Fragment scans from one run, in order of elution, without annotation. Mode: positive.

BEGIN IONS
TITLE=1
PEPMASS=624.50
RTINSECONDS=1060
147.0669 94
221.0841 158
281.0546 154
355.0717 763
356.0691 246
357.0721 151
610.1848 999
611.1829 604
612.1802 451
613.1825 239
END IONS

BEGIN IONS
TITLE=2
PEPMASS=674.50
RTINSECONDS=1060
147.0816 999
148.0815 172
341.0198 98
349.1372 663
350.1378 114
355.0703 101
387.0934 69
429.0922 169
431.0983 80
657.3359 69
END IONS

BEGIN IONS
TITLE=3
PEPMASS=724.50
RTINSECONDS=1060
147.0812 244
349.1367 258
371.1158 261
387.0940 999
388.0959 278
389.0974 113
697.2524 86
698.2803 74
714.3859 79
719.2435 118
END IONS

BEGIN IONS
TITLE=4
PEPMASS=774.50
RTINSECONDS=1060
387.0923 240
414.1981 466
415.0352 257
435.1661 196
753.4744 474
754.4344 215
757.3333 238
758.2261 999
759.2328 577
760.2203 511
END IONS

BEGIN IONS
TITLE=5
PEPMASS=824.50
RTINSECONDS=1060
112.8942 685
281.0554 645
336.6996 679
355.0699 698
468.5721 940
475.1555 595
622.4117 558
807.5704 999
808.4777 727
813.6442 638
END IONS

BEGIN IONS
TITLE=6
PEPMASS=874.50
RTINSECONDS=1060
484.5646 832
542.5205 678
560.4853 835
562.4763 748
611.4998 751
645.5870 896
666.4800 714
668.5008 848
674.4091 887
861.4456 999
END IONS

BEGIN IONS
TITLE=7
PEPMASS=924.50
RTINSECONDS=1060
638.4025 309
690.3840 383
692.3815 493
694.3904 463
710.3522 428
712.3608 295
768.3141 540
907.2410 288
919.5056 322
922.0131 999
END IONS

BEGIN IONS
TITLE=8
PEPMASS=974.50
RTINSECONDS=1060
470.5756 781
544.5099 634
562.4969 856
694.3752 999
708.3488 702
712.3523 728
846.2403 639
856.2152 795
918.1586 851
932.1640 699
END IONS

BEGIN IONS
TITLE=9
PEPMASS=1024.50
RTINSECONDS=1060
475.1484 426
676.3914 422
678.4204 423
1002.0881 476
1006.0596 959
1007.5643 999
1008.0690 757
1010.6318 546
1012.0439 618
1017.1801 411
END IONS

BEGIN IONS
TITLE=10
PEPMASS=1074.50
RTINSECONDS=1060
475.1567 261
708.3530 410
976.1583 375
982.1015 999
996.1153 324
1056.0502 501
1060.4698 279
1067.5181 423
1071.3204 254
1072.0819 224
END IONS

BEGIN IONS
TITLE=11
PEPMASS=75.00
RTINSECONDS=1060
53.0030 120
53.0414 55
58.0346 86
59.0497 999
60.0497 97
60.0803 151
61.0305 152
69.0445 372
70.0659 149
73.0643 65
END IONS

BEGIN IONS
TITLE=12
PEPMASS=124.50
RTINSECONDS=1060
58.0662 377
59.0497 281
65.0396 314
73.0660 170
77.0393 279
91.0550 660
103.0560 164
117.0701 173
118.0862 617
119.0867 999
END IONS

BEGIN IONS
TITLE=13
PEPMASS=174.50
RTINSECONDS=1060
59.0493 205
73.0657 410
107.0498 297
133.0675 210
135.0455 424
135.1035 272
149.0239 852
158.0981 237
158.1547 999
163.0406 243
END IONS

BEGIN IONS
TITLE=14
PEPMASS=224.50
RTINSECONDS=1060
149.0238 999
159.0639 294
165.0554 317
177.0514 196
205.1583 735
206.1624 175
217.1039 302
219.1717 210
220.1812 248
222.1152 204
END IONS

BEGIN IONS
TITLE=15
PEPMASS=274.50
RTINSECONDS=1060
57.0696 46
121.0299 37
149.0239 999
150.0277 152
201.0465 36
205.0873 93
249.1836 35
253.1841 35
256.3014 135
270.2805 38
END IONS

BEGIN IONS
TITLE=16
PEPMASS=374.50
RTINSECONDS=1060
119.0871 61
147.0816 999
148.0852 312
149.0238 243
149.0880 75
259.1698 85
267.0030 86
349.1382 178
355.0759 172
371.1127 182
END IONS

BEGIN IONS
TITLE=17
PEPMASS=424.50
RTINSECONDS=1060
59.0607 926
112.8965 235
147.0801 999
149.0233 203
319.2813 772
357.2379 290
402.3376 203
407.1903 568
414.1989 711
415.1964 254
END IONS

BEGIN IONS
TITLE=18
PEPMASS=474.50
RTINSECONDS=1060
112.8954 315
147.0670 435
221.0833 348
341.0208 911
342.0189 358
429.0896 555
430.0903 263
445.1199 999
446.1154 559
461.2952 288
END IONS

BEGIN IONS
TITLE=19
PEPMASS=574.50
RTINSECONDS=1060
441.0992 223
521.2480 362
551.2280 366
552.2057 280
559.2042 999
560.2033 520
561.2104 270
564.3460 179
571.5342 173
572.4422 323
END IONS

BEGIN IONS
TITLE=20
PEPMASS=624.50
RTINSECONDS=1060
221.0848 232
281.0555 156
355.0689 771
356.0720 186
357.0710 189
610.1903 999
611.1852 592
612.1908 461
613.1840 276
613.2836 120
END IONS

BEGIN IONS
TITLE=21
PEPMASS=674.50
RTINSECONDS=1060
147.0809 999
148.0853 141
341.0167 119
349.1391 626
350.1408 124
387.0907 91
429.0889 133
430.0941 96
658.5007 103
674.4970 117
END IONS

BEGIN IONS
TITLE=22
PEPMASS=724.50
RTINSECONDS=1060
147.0806 300
349.1353 563
350.1402 141
371.1203 224
387.0909 999
388.0925 337
389.0971 153
697.2696 90
701.3918 103
719.2453 114
END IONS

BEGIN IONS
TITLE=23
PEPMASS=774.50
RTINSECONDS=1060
407.1791 260
414.1974 358
753.4700 241
758.2274 999
759.2203 621
760.2352 411
761.6779 292
763.4714 263
769.4634 273
771.4431 273
END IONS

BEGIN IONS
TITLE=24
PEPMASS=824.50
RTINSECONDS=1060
355.0659 779
521.5987 527
620.4549 575
625.6083 452
666.6282 500
807.4324 656
818.3753 513
819.3048 660
820.1742 587
820.4174 999
END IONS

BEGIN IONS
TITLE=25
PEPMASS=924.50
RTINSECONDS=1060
690.3906 432
694.3694 576
696.3612 535
710.3431 656
766.3169 454
768.3194 470
784.2690 443
842.2620 462
906.2508 625
922.0060 999
END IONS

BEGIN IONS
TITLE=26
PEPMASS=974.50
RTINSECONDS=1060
678.4062 450
690.3807 533
692.3621 512
710.3514 520
844.2435 503
858.2333 464
914.1677 884
918.1758 999
962.1561 629
972.1269 465
END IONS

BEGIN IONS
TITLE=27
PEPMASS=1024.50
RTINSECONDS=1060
112.8935 385
338.6860 426
475.1562 557
710.3460 617
976.1422 547
1006.0262 591
1009.4924 441
1010.0991 557
1012.0969 999
1019.1111 595
END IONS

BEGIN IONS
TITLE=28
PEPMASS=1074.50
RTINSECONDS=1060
708.3466 490
933.3017 438
978.0890 384
980.1126 999
984.1183 486
990.1006 487
994.1402 581
1002.1030 389
1054.2474 535
1071.3854 871
END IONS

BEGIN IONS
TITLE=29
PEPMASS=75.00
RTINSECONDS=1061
52.0310 96
53.0032 176
53.0396 102
59.0501 999
60.0538 82
60.0826 57
61.0274 65
69.0452 311
70.0660 92
72.0809 145
END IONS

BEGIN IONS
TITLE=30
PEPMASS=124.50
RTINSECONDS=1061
58.0662 241
59.0502 234
65.0395 179
73.0666 152
77.0398 174
91.0557 493
115.0562 143
117.0706 174
118.0871 388
119.0872 999
END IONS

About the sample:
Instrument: TripleTOF 5600+
Run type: blank
Method: SWATH positive mode
Dataset: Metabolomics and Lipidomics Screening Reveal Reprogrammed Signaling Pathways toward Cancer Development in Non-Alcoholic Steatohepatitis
